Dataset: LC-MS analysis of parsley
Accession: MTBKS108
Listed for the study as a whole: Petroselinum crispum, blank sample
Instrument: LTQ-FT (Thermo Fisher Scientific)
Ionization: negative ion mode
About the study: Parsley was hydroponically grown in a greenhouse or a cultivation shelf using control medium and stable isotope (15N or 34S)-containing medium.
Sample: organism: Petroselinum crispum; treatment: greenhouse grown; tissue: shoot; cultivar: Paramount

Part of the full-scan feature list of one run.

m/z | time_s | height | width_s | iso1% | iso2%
715.383 | 5721 | 5.8e4 | 40 | 35 | 27
1405.829 | 5721 | 2.1e4 | 25 | 82 | 32
691.406 | 5752 | 5.4e4 | 23 | 35 | 6
727.383 | 5752 | 1.9e4 | 26 | 36 | 27
663.427 | 5761 | 1.8e4 | 23 | 40 | 8
725.412 | 5808 | 1.7e4 | 26 | 32 | 6
845.485 | 5828 | 1.9e4 | 17 | 48 | 12
845.484 | 5865 | 5.4e4 | 20 | 50 | 13
845.484 | 5902 | 4.2e4 | 20 | 49 | 13
823.484 | 5905 | 1.8e4 | 23 | 46 | 11
821.469 | 5964 | 2.6e4 | 22 | 46 | 10
801.516 | 5967 | 1.8e4 | 28 | 46 | 16
681.422 | 5970 | 5.7e4 | 36 | 38 | 7
727.427 | 5978 | 3.4e4 | 25 | 39 | 8
1088.796 | 6003 | 4.2e4 | 11 | 78 | 26
804.506 | 6003 | 2.3e4 | 11 | 55 | 10
739.427 | 6006 | 2.4e4 | 19 | 39 | -
811.441 | 6011 | 2.2e4 | 13 | 41 | 22
447.252 | 6016 | 8.0e4 | 217 | - | -
785.469 | 6016 | 3.0e4 | 18 | 42 | 12
407.266 | 6016 | 1.9e4 | 21 | 15 | -
649.141 | 6019 | 2.0e4 | 96 | 36 | -
997.575 | 6021 | 2.3e4 | 23 | 54 | 19
893.512 | 6039 | 1.9e4 | 40 | 50 | 14
743.414 | 6041 | 5.1e4 | 23 | 38 | 28
821.469 | 6044 | 7.4e4 | 13 | 45 | 12
799.501 | 6044 | 1.7e4 | 15 | 48 | -
677.406 | 6046 | 4.7e4 | 33 | 40 | 9
821.469 | 6092 | 3.0e4 | 13 | 42 | -
761.485 | 6097 | 3.1e4 | 13 | 35 | -
797.462 | 6097 | 1.8e4 | 13 | 52 | 27
519.337 | 6104 | 1.8e4 | 233 | 28 | -
453.272 | 6107 | 2.4e4 | 242 | - | -
407.266 | 6112 | 3.6e4 | 206 | - | -
871.522 | 6125 | 2.6e4 | 13 | 51 | 11
725.464 | 6128 | 5.2e4 | 25 | - | -
807.491 | 6135 | 2.8e4 | 18 | 49 | 10
805.475 | 6138 | 6.7e4 | 13 | 40 | -
759.469 | 6138 | 3.9e4 | 13 | 44 | 9
726.467 | 6143 | 2.2e4 | 28 | - | -
847.501 | 6156 | 6.2e4 | 28 | 54 | 37
605.241 | 6163 | 2.8e4 | 13 | 33 | -
709.454 | 6163 | 2.0e4 | 20 | 47 | -
755.459 | 6171 | 2.3e4 | 20 | 36 | 11
1001.869 | 6181 | 2.1e4 | 192 | - | -
411.348 | 6184 | 2.5e4 | 20 | 18 | -
954.861 | 6194 | 2.2e4 | 187 | - | -
727.479 | 6217 | 3.3e4 | 26 | - | -
687.578 | 6232 | 8.3e4 | 228 | - | -
430.974 | 6232 | 2.3e4 | 67 | - | -
707.417 | 6237 | 2.7e4 | 18 | 46 | 10
661.411 | 6240 | 3.5e4 | 21 | 41 | 10
645.417 | 6240 | 1.9e4 | 13 | 48 | -
688.582 | 6245 | 3.0e4 | 225 | - | -
835.522 | 6253 | 2.5e4 | 21 | 45 | 16
943.519 | 6266 | 3.9e4 | 21 | 55 | 30
907.543 | 6266 | 3.6e4 | 23 | 48 | 16
1021.534 | 6266 | 2.8e4 | 21 | 57 | 25
1037.509 | 6266 | 2.4e4 | 21 | 47 | 17
999.863 | 6289 | 9.0e4 | 200 | - | -
1000.866 | 6296 | 6.3e4 | 200 | - | -
953.858 | 6296 | 3.5e4 | 200 | - | -
677.550 | 6296 | 3.1e4 | 59 | - | -
531.153 | 6308 | 2.6e4 | 8 | - | -
605.151 | 6310 | 7.3e4 | 13 | 29 | 6
1465.967 | 6310 | 3.5e4 | 26 | 30 | 6
563.141 | 6310 | 3.1e4 | 21 | 24 | 7
1365.974 | 6310 | 1.9e4 | 29 | 34 | -
1382.965 | 6312 | 2.2e4 | 26 | 33 | -
482.789 | 6315 | 3.2e4 | 26 | - | -
628.719 | 6315 | 2.5e4 | 22 | 17 | 12
326.830 | 6315 | 1.8e4 | 22 | - | -
190.928 | 6317 | 2.2e4 | 22 | 6 | -
353.849 | 6317 | 1.8e4 | 18 | - | -
1482.957 | 6320 | 2.2e4 | 23 | - | -
